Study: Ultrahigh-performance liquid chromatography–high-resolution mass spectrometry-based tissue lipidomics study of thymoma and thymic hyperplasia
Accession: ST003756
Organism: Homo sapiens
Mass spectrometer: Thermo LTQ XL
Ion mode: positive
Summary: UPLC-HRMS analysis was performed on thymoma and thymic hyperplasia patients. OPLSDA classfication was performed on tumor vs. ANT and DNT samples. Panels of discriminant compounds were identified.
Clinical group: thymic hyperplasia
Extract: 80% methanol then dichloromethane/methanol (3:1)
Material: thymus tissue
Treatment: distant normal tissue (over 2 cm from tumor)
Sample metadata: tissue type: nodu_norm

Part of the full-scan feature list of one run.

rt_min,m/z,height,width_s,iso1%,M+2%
11.27,479.293,3.5e3,15,-,-
11.27,610.516,3.3e3,16,-,-
11.27,962.761,3.2e3,21,-,-
11.29,631.467,7.6e3,15,38,-
11.29,173.201,3.7e3,21,-,-
11.29,738.601,3.3e3,20,58,-
11.29,613.547,3.2e3,17,-,-
11.31,615.493,1.6e4,16,35,10
11.31,965.782,2.6e3,16,-,-
11.31,429.239,2.2e3,7,-,-
11.33,478.291,1.5e4,16,-,-
11.33,663.474,6.0e3,15,43,-
11.33,196.762,5.7e3,16,-,-
11.33,738.612,2.9e3,10,-,-
11.34,963.765,2.5e3,49,-,-
11.34,280.263,2.1e3,9,-,-
11.36,196.764,5.4e3,7,-,-
11.38,610.564,3.1e3,12,-,-
11.40,636.534,6.0e3,15,40,-
11.40,664.562,4.9e3,16,-,-
11.40,636.525,4.7e3,10,-,-
11.40,601.510,4.2e3,18,-,-
11.40,664.554,3.7e3,12,-,-
11.40,429.232,2.4e3,4,-,-
11.40,636.503,2.3e3,15,-,-
11.40,146.081,2.2e3,48,-,-
11.42,823.468,4.0e3,10,-,-
11.42,661.578,2.2e3,12,-,-
11.44,601.518,2.2e3,15,-,-
11.46,689.490,6.6e3,16,50,-
11.46,764.617,3.4e3,8,-,-
11.46,619.527,2.5e3,16,43,-
11.47,113.107,6.7e4,8,-,-
11.47,688.605,9.1e3,26,36,-
11.47,602.515,2.3e3,16,-,-
11.49,641.509,2.2e4,16,43,9
11.49,657.483,9.7e3,16,48,-
11.49,636.537,7.5e3,9,40,-
11.49,692.615,4.4e3,17,-,-
11.49,1106.752,4.2e3,11,70,-
11.49,816.668,3.3e3,24,-,-
11.49,704.556,2.8e3,16,-,-
11.49,794.589,2.3e3,26,-,-
11.51,636.579,7.6e3,15,42,-
11.51,667.593,6.2e3,19,-,-
11.51,664.611,5.8e3,16,45,-
11.51,660.574,4.9e3,17,-,-
11.51,755.574,2.8e3,15,-,-
11.53,664.641,2.2e3,11,-,-
11.55,196.764,5.2e3,18,-,-
11.57,754.571,5.8e3,18,-,-
11.57,188.127,2.3e3,36,-,-
11.59,638.558,1.9e4,10,-,-
11.61,729.560,2.2e4,18,17,-
11.70,113.107,6.5e4,18,-,-
11.70,566.549,3.9e4,16,-,-
11.70,611.606,1.1e4,16,42,-
11.70,759.608,7.4e3,7,44,-
11.70,273.493,3.7e3,19,-,-
11.70,548.536,2.2e3,21,-,-
11.70,127.086,2.2e3,35,-,-
11.72,760.593,3.1e3,10,-,-
11.72,184.073,2.3e3,7,-,-
11.74,759.615,7.4e3,4,36,-
11.74,830.600,2.9e3,22,-,-
11.76,567.551,1.1e4,17,24,-
11.76,663.572,5.9e3,17,-,-
11.76,759.573,2.8e3,11,-,-
11.76,518.911,2.4e3,30,-,-
11.77,759.669,5.8e3,21,35,-
11.77,196.766,5.6e3,16,-,-
11.77,198.653,4.6e3,9,-,-
11.77,759.599,4.1e3,17,-,-
11.77,654.647,2.4e3,21,-,-
11.77,759.702,2.3e3,16,-,-
11.81,690.600,1.5e4,16,40,-
11.81,662.569,1.4e4,16,-,-
11.81,829.596,6.4e3,16,-,-
11.81,946.767,4.5e3,35,71,-
11.81,974.798,4.5e3,20,-,-
11.81,918.684,3.6e3,18,70,-
11.81,788.558,3.1e3,7,-,-
11.81,965.782,2.3e3,48,-,-
11.83,796.581,1.9e4,17,40,11
11.83,356.351,3.5e3,20,-,-
11.83,794.600,2.7e3,55,-,-
11.83,429.237,2.4e3,17,-,-
11.85,781.615,3.3e3,23,63,-
11.87,972.782,2.8e3,56,-,-
11.89,759.605,3.6e3,11,-,-
11.89,975.801,2.7e3,33,-,-
11.89,759.682,2.6e3,19,-,-
11.90,810.594,5.1e3,21,58,-
11.90,198.651,3.7e3,44,-,-
11.90,904.582,3.5e3,21,-,-
11.92,788.559,5.3e3,13,47,-
11.92,788.682,5.0e3,13,-,-
11.92,788.520,3.1e3,17,-,-
11.92,788.705,2.9e3,13,-,-
11.94,788.587,1.0e4,13,50,17
11.94,637.621,9.8e3,17,-,-
11.94,788.663,5.5e3,20,48,-
11.94,789.643,5.4e3,17,-,-
11.94,197.156,2.8e3,22,-,-
11.96,788.650,1.3e4,17,45,-
11.96,785.681,3.9e3,22,-,-
11.96,785.625,3.8e3,13,-,-
11.98,788.577,7.2e3,20,51,-
11.98,196.762,5.9e3,8,-,-
11.98,838.628,3.0e3,19,57,-
11.98,172.152,2.6e3,67,-,-
11.98,102.130,2.6e3,11,-,-
12.00,113.107,6.4e4,13,-,-
12.00,592.564,3.3e4,14,32,7
12.00,638.624,6.1e3,11,20,-
12.00,788.548,4.3e3,24,-,-
12.01,807.630,3.3e3,19,43,-
12.01,429.242,2.7e3,9,-,-
12.01,973.785,2.3e3,17,-,-
12.03,855.612,5.1e3,19,53,-
12.03,792.624,3.0e3,20,-,-
12.05,150.112,8.1e3,70,-,-
12.09,115.122,5.1e4,17,-,-
12.09,196.765,6.1e3,15,-,-
12.09,786.596,3.6e3,20,67,-
12.11,132.101,6.7e4,13,-,-
12.14,578.584,1.5e4,15,36,-
12.14,730.572,4.0e3,15,52,-
12.16,816.635,5.3e3,35,-,-
12.18,595.583,2.6e3,17,-,-
12.22,113.107,6.3e4,8,-,-
12.22,644.594,4.2e3,16,-,-
12.24,814.630,4.9e4,35,42,-
12.24,594.579,8.0e3,16,-,-
12.24,272.221,2.5e3,52,-,-
12.26,111.091,5.1e4,52,-,-
12.26,159.149,4.2e3,40,-,-
12.26,198.653,3.0e3,7,-,-
12.30,117.138,3.1e4,319,-,-
12.32,643.631,5.2e3,46,41,-
12.32,626.569,3.4e3,13,-,-
12.32,198.655,3.0e3,8,-,-
12.32,736.540,2.7e3,5,-,-
12.33,195.122,1.3e4,168,-,-
12.33,196.766,5.0e3,20,-,-
12.37,646.610,1.3e4,19,-,-
12.37,144.981,2.5e3,63,-,-
12.39,218.211,3.2e3,19,-,-
12.41,198.647,2.7e3,6,-,-
12.43,116.143,4.3e4,21,-,-
12.43,647.614,5.9e3,17,-,-
12.43,304.299,4.8e3,38,-,-
12.43,138.091,2.8e3,17,-,-
12.47,754.571,2.2e3,18,41,-
12.49,115.122,5.5e4,5,-,-
12.53,142.085,2.4e3,16,-,-
12.59,720.550,4.1e3,20,45,-
12.63,610.621,7.1e3,18,43,-
12.63,150.112,7.1e3,26,-,-
12.63,112.094,2.2e3,18,-,-
12.68,144.101,1.2e4,126,-,-
12.68,111.054,3.3e3,15,-,-
12.70,565.564,3.1e3,21,-,-
12.72,796.581,2.5e3,18,62,-
12.74,196.767,5.9e3,9,-,-
12.74,791.624,5.0e3,22,-,-
12.74,167.154,3.7e3,15,-,-
12.74,129.101,3.2e3,36,-,-
12.74,149.128,2.6e3,22,-,-
12.76,598.574,8.5e3,64,-,-
12.76,768.547,7.1e3,16,42,-
12.76,654.600,6.1e3,18,38,-
12.76,531.348,5.3e3,84,-,-
12.76,862.535,4.7e3,14,-,-
12.76,756.631,4.3e3,16,54,-
12.76,950.509,3.8e3,19,49,-
12.76,487.037,3.5e3,118,-,-
12.76,605.537,3.2e3,7,26,-
12.76,605.515,2.9e3,24,-,-
12.76,834.540,2.6e3,19,-,-
12.76,429.249,2.6e3,20,-,-
12.76,618.115,2.5e3,23,-,-
12.76,606.528,2.4e3,15,-,-
12.76,606.518,2.3e3,26,-,-
12.78,776.613,3.1e3,19,41,-
12.78,191.086,2.4e3,10,-,-
12.78,637.633,2.4e3,19,-,-
12.82,198.653,2.9e3,24,-,-
12.85,370.294,2.2e3,90,-,-
12.85,794.596,2.2e3,32,-,-
12.87,792.627,2.7e3,23,-,-
12.89,460.267,9.7e3,281,-,-
12.89,196.771,4.9e3,16,-,-
12.89,691.603,2.4e3,17,-,-
12.89,429.262,2.1e3,14,-,-
12.97,652.584,5.0e3,19,35,-
12.97,581.595,4.1e3,20,37,-
12.97,504.511,3.0e3,21,-,-
12.97,833.238,2.6e3,12,-,-
12.97,160.133,2.4e3,61,-,-
12.99,132.101,6.4e4,6,-,-
12.99,272.937,4.2e3,37,-,-
13.01,406.915,3.5e3,72,-,-
13.01,307.054,3.3e3,21,-,-
13.03,141.113,1.5e4,123,-,-
13.03,606.524,2.2e3,5,-,-
13.05,346.330,2.7e3,28,-,-
13.07,716.616,9.3e3,17,39,13
13.07,125.985,3.1e3,26,-,-
13.09,150.112,8.7e3,40,-,-
13.09,157.133,8.5e3,102,-,-
13.09,772.581,8.0e3,52,43,-
13.10,115.122,6.0e4,45,-,-
13.10,688.584,3.5e3,20,-,-
13.10,680.580,2.1e3,14,-,-
13.12,111.091,4.7e4,9,-,-
13.12,116.143,4.4e4,38,6,-
13.12,761.649,8.3e3,22,44,14
13.12,794.580,2.6e3,21,-,-
13.16,218.060,3.2e3,13,-,-
13.16,352.247,3.1e3,63,-,-
13.16,130.122,2.9e3,9,-,-
13.18,171.185,2.6e3,27,-,-
13.20,143.154,1.4e4,117,-,-
13.22,115.122,5.6e4,7,-,-
13.22,104.106,2.3e4,277,-,-
13.22,607.611,2.2e3,28,-,-
13.26,109.075,7.3e3,104,-,-
13.28,114.091,1.1e4,262,-,-
13.28,198.648,3.0e3,20,-,-
13.28,518.912,2.9e3,20,-,-
13.32,116.143,4.4e4,27,-,-
13.32,813.681,2.6e3,30,78,-
13.34,766.652,2.3e3,12,-,-
13.36,115.122,5.5e4,12,-,-
13.42,209.096,2.1e3,66,-,-
13.44,775.656,6.3e3,26,-,-
13.44,831.691,3.8e3,27,57,-
13.44,198.652,2.8e3,29,-,-
13.48,325.219,6.0e3,89,-,-
13.48,359.009,2.5e3,115,-,-
13.49,786.249,1.2e4,17,55,35
13.49,196.766,4.8e3,12,-,-
13.49,180.101,3.1e3,29,-,-
13.49,116.126,2.4e3,58,-,-
13.51,146.117,2.5e3,16,-,-
13.51,429.299,2.4e3,15,-,-
13.53,196.764,5.3e3,33,-,-
13.53,102.129,4.7e3,9,-,-
13.55,115.122,5.5e4,8,-,-
13.55,111.091,4.8e4,67,-,-
13.55,182.165,6.7e3,71,-,-
13.55,131.117,4.1e3,20,-,-
13.59,805.675,4.8e3,22,53,-
13.59,198.654,3.2e3,15,-,-
13.59,794.606,2.4e3,24,-,-
13.59,908.255,2.2e3,43,-,-
13.61,100.075,4.8e3,48,-,-
13.61,316.963,2.5e3,56,-,-
13.63,151.096,7.5e3,28,-,-
13.63,429.306,2.1e3,10,-,-
13.67,802.628,3.5e3,23,-,-
13.69,457.434,3.2e3,52,-,-
13.69,161.070,3.2e3,37,-,-
13.71,644.636,2.7e3,13,-,-
13.71,116.081,2.4e3,69,-,-
13.73,324.216,4.2e4,141,-,-
13.73,166.086,2.8e3,22,-,-
13.76,117.101,2.4e3,57,-,-
13.78,139.050,4.5e3,17,-,-
13.78,102.125,3.9e3,10,-,-
13.80,614.570,3.5e4,11,25,6
13.80,196.765,5.5e3,14,-,-
13.82,171.149,4.5e4,258,-,-
13.84,748.619,3.5e4,18,39,10
13.84,172.096,2.2e3,65,-,-
13.86,782.602,4.2e3,13,58,-
13.88,690.601,2.6e4,11,37,10
13.88,586.538,1.3e4,11,25,-
13.88,716.616,2.9e3,16,56,-
13.88,176.106,2.2e3,41,-,-
13.88,591.493,2.1e3,16,-,-
13.90,196.760,5.2e3,10,-,-
13.90,818.587,4.5e3,50,-,-
13.90,688.585,3.2e3,12,-,-
13.90,643.595,2.3e3,11,-,-
13.90,152.070,2.1e3,16,-,-
13.91,662.569,2.5e4,10,42,8
13.91,762.598,2.0e4,12,-,-
13.91,480.306,6.6e3,11,24,-
13.91,803.659,3.3e3,17,57,-
13.91,608.595,2.9e3,10,-,-
13.93,792.668,9.6e3,20,58,-
13.93,740.617,3.0e3,14,-,-
13.95,774.635,3.2e4,14,37,10
13.95,617.509,1.3e4,12,29,-
13.95,665.490,7.7e3,10,40,-
13.95,633.483,4.2e3,12,-,-
13.95,577.512,2.8e3,11,-,-
13.95,167.154,2.5e3,35,-,-
13.95,429.324,2.4e3,11,-,-
13.95,146.173,2.3e3,26,-,-
13.95,988.812,2.1e3,27,-,-
13.97,763.601,9.6e3,13,21,-
13.97,603.527,2.8e3,13,-,-
13.99,764.636,5.4e3,12,55,36
13.99,198.658,4.7e3,7,-,-
13.99,517.427,4.7e3,58,-,-
13.99,402.392,4.2e3,25,-,-
13.99,799.469,3.6e3,11,34,-
13.99,819.591,3.0e3,24,-,-
13.99,300.201,2.7e3,29,-,-
13.99,794.621,2.4e3,16,-,-
14.01,818.683,1.2e4,20,68,21
14.01,638.590,3.7e3,9,-,-
14.03,691.506,7.0e3,9,43,-
14.03,790.651,5.7e3,15,43,-
14.03,876.680,2.7e3,10,-,-
14.04,358.367,2.9e4,288,-,-
14.04,643.524,1.3e4,11,42,-
14.04,659.499,6.0e3,11,44,-
14.04,790.556,5.8e3,31,-,-
14.04,431.382,3.6e3,17,-,-
14.04,694.631,3.0e3,7,-,-
14.04,844.603,2.8e3,33,53,-
14.04,850.711,2.4e3,18,-,-
14.04,364.341,2.2e3,26,-,-
14.06,552.569,4.1e3,8,-,-
14.06,686.553,3.3e3,76,-,-
14.06,246.242,3.0e3,109,-,-
14.06,1151.810,2.3e3,15,-,-
14.06,789.618,2.3e3,24,-,-
14.06,489.396,2.1e3,25,-,-
14.08,634.611,1.6e4,10,45,-
14.08,826.665,3.6e3,14,47,-
14.08,666.623,3.3e3,11,-,-
14.08,834.238,2.3e3,17,-,-
14.08,431.409,2.1e3,41,-,-
14.10,730.572,2.8e4,10,38,11
14.10,196.761,6.8e3,12,-,-
14.12,530.345,1.9e4,279,-,-
14.12,948.782,9.5e3,24,63,-
14.12,416.372,4.5e3,26,-,-
14.12,760.581,4.3e3,10,-,-
14.12,922.767,4.0e3,22,70,-
14.12,492.402,2.2e3,28,-,-
14.13,828.687,2.8e3,10,-,-
14.13,432.236,2.7e3,23,-,-
14.15,976.814,7.6e3,14,74,27
14.15,102.129,4.5e3,8,-,-
14.15,736.539,4.1e3,15,-,-
14.15,651.673,3.2e3,9,-,-
14.15,876.724,2.6e3,12,-,-
14.17,1125.795,1.8e4,9,75,26
14.17,1153.828,3.6e3,11,64,-
14.17,992.810,3.2e3,12,-,-
14.17,668.652,3.2e3,28,-,-
14.17,615.574,2.4e3,13,-,-
14.17,218.060,2.3e3,13,-,-
14.17,125.985,2.2e3,10,-,-
14.19,692.617,6.1e4,8,32,6
14.19,802.672,6.2e3,9,64,-
14.19,1132.726,6.0e3,10,61,-
14.19,1130.749,4.9e3,9,60,-
14.19,975.801,4.8e3,17,-,-
14.19,946.766,4.8e3,14,-,-
14.19,191.085,3.0e3,30,-,-
14.19,990.794,2.7e3,19,-,-
14.19,236.112,2.5e3,40,-,-
14.19,336.309,2.4e3,8,-,-
14.19,810.679,2.3e3,8,-,-
14.21,437.344,2.4e4,54,13,-
14.21,516.424,2.2e4,33,-,-
14.21,640.574,9.8e3,10,-,-
14.21,464.371,4.9e3,110,-,-
14.21,794.606,3.1e3,14,-,-
14.21,368.424,2.9e3,31,-,-
14.22,852.680,3.9e3,11,69,-
14.22,112.050,3.0e3,57,-,-
14.22,601.521,2.8e3,14,-,-
14.22,712.606,2.3e3,22,-,-
14.24,430.407,1.7e4,53,-,-
14.24,675.673,3.7e3,6,-,-
14.24,848.694,2.9e3,20,-,-
14.24,801.654,2.4e3,9,-,-
14.26,716.638,5.1e4,7,29,7
14.26,544.455,2.0e4,28,-,-
14.26,630.616,8.0e3,7,39,-
14.26,973.789,6.6e3,11,-,-
14.26,488.392,6.2e3,43,-,-
14.26,1134.782,5.8e3,9,91,-
14.26,228.195,3.3e3,29,-,-
14.26,850.782,3.3e3,10,-,-
14.26,1017.623,2.8e3,4,-,-
14.28,688.606,1.8e4,9,34,-
14.28,883.645,1.5e4,9,60,15
14.28,814.647,5.1e3,17,-,-
14.28,972.782,4.8e3,10,-,-
14.28,836.666,4.3e3,17,-,-
14.28,698.590,2.4e3,31,-,-
